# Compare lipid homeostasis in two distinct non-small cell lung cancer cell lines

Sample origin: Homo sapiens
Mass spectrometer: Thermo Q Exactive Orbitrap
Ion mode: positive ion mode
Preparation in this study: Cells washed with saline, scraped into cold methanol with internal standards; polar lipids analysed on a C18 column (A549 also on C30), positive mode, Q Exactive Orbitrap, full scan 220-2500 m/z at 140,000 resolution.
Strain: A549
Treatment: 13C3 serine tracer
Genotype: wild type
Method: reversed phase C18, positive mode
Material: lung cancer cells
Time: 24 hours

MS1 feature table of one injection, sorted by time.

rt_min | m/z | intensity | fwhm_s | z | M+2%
5.09 | 332.1488 | 1.2e6 | 4 | 1 | 5
5.09 | 353.0779 | 5.0e5 | 4 | 1 | -
5.10 | 260.1675 | 2.6e5 | 5 | 1 | -
5.16 | 339.2504 | 2.1e5 | 5 | 1 | -
5.18 | 392.2541 | 2.3e5 | 5 | 1 | -
5.24 | 239.1615 | 2.0e5 | 21 | - | -
5.25 | 690.5000 | 2.7e5 | 11 | 1 | -
5.26 | 646.4738 | 3.8e5 | 11 | - | -
5.26 | 508.3610 | 2.4e5 | 7 | - | -
5.26 | 468.3683 | 3.6e5 | 5 | 1 | -
5.29 | 353.1366 | 2.0e5 | 5 | 1 | -
5.31 | 602.4474 | 5.4e5 | 10 | - | -
5.31 | 355.0696 | 2.4e5 | 8 | 1 | -
5.33 | 558.4211 | 6.5e5 | 11 | 1 | -
5.34 | 409.1748 | 7.7e5 | 5 | 1 | -
5.34 | 425.1485 | 2.4e5 | 4 | 1 | 12
5.34 | 387.1927 | 1.6e6 | 5 | 1 | 3
5.34 | 311.1261 | 9.0e5 | 5 | 1 | -
5.34 | 431.0754 | 2.0e5 | 5 | - | -
5.37 | 514.3948 | 7.6e5 | 11 | 1 | 5
5.37 | 365.2771 | 2.0e6 | 6 | 1 | 4
5.37 | 343.2952 | 1.8e6 | 6 | 1 | 2
5.37 | 240.2321 | 1.5e6 | 5 | 1 | -
5.38 | 594.1604 | 3.4e5 | 5 | 1 | -
5.40 | 401.0897 | 2.4e5 | 7 | - | -
5.40 | 337.2347 | 2.0e5 | 11 | 1 | -
5.42 | 321.1492 | 3.7e5 | 5 | 1 | -
5.43 | 249.1824 | 1.7e6 | 8 | 1 | -
5.43 | 209.1900 | 9.9e5 | 8 | 1 | -
5.43 | 463.0805 | 4.6e5 | 7 | 1 | -
5.43 | 663.2736 | 2.5e5 | 5 | 1 | -
5.43 | 485.0632 | 2.5e5 | 7 | - | -
5.43 | 343.1311 | 2.1e6 | 7 | 1 | -
5.43 | 470.3685 | 6.6e5 | 13 | 1 | -
5.43 | 303.2314 | 3.9e5 | 15 | 1 | -
5.43 | 704.5154 | 2.7e5 | 10 | 1 | 9
5.45 | 298.2738 | 6.1e5 | 5 | 1 | -
5.45 | 426.3422 | 4.9e5 | 12 | 1 | -
5.45 | 338.2662 | 2.5e6 | 5 | 1 | 2
5.45 | 293.2086 | 1.0e6 | 9 | 1 | -
5.45 | 316.2843 | 3.0e5 | 5 | 1 | -
5.47 | 321.2403 | 6.9e5 | 45 | 1 | -
5.47 | 261.1279 | 4.3e5 | 10 | - | -
5.47 | 369.1815 | 3.2e5 | 5 | 1 | -
5.47 | 253.2159 | 2.5e5 | 11 | 1 | -
5.48 | 660.4891 | 4.4e5 | 9 | 1 | 8
5.48 | 343.2233 | 2.3e5 | 30 | - | -
5.50 | 337.0745 | 7.8e5 | 7 | 1 | 14
5.52 | 207.0322 | 5.8e5 | 7 | - | -
5.52 | 355.1519 | 2.6e5 | 6 | - | -
5.54 | 327.0776 | 2.3e6 | 7 | 1 | 2
5.54 | 616.4625 | 6.0e5 | 10 | 1 | 8
5.54 | 349.0595 | 2.7e5 | 7 | 1 | -
5.54 | 382.3158 | 2.6e5 | 13 | - | -
5.56 | 572.4363 | 7.7e5 | 9 | 1 | 7
5.56 | 279.1951 | 2.2e5 | 14 | - | -
5.57 | 455.8698 | 7.4e5 | 9 | - | -
5.58 | 433.8878 | 1.4e6 | 9 | - | -
5.58 | 457.8667 | 3.4e5 | 8 | - | -
5.58 | 271.1148 | 2.2e5 | 18 | 1 | -
5.58 | 292.1982 | 2.2e5 | 9 | - | -
5.59 | 528.4100 | 8.7e5 | 10 | 1 | 6
5.59 | 301.2844 | 3.0e5 | 5 | 1 | -
5.59 | 447.9142 | 2.9e5 | 7 | - | -
5.59 | 449.9111 | 2.5e5 | 8 | - | -
5.59 | 324.9128 | 2.0e5 | 8 | - | -
5.60 | 240.2318 | 3.8e5 | 6 | - | -
5.60 | 556.4410 | 3.4e5 | 5 | 1 | -
5.60 | 228.2431 | 2.9e5 | 6 | - | -
5.60 | 221.1170 | 2.8e5 | 8 | - | -
5.60 | 297.2407 | 2.3e5 | 9 | 1 | -
5.61 | 320.9187 | 1.9e6 | 9 | - | -
5.61 | 318.9216 | 1.5e6 | 9 | - | -
5.61 | 331.1874 | 1.2e6 | 8 | 1 | -
5.61 | 291.1950 | 1.2e6 | 9 | - | -
5.61 | 322.9157 | 8.7e5 | 9 | - | -
5.61 | 470.8406 | 3.2e5 | 9 | - | -
5.61 | 884.5942 | 2.0e5 | 6 | 1 | -
5.61 | 208.9529 | 2.0e5 | 9 | - | -
5.62 | 458.8602 | 7.9e5 | 9 | 1 | 12
5.62 | 512.4152 | 5.0e5 | 6 | 1 | -
5.62 | 468.8435 | 4.0e5 | 9 | - | -
5.62 | 399.1780 | 2.2e5 | 5 | - | -
5.63 | 277.1794 | 6.7e5 | 9 | 1 | -
5.63 | 468.3887 | 6.6e5 | 5 | 1 | -
5.63 | 424.3627 | 5.1e5 | 5 | 1 | -
5.63 | 325.1414 | 3.5e5 | 5 | 1 | -
5.63 | 299.1611 | 3.3e5 | 8 | 1 | -
5.63 | 319.2837 | 3.1e5 | 5 | 1 | -
5.63 | 421.2224 | 2.9e5 | 5 | - | -
5.63 | 407.3361 | 2.8e5 | 5 | 1 | -
5.63 | 336.3100 | 2.7e5 | 4 | - | -
5.63 | 460.2928 | 2.2e5 | 5 | - | -
5.63 | 443.2041 | 2.0e5 | 4 | - | -
5.63 | 504.3191 | 1.9e5 | 5 | - | -
5.64 | 449.1483 | 9.9e5 | 6 | 1 | -
5.64 | 484.3837 | 8.2e5 | 10 | 1 | -
5.64 | 363.3098 | 4.6e5 | 5 | 1 | -
5.64 | 380.3363 | 3.0e5 | 5 | 1 | -
5.64 | 527.1929 | 2.2e5 | 4 | - | -
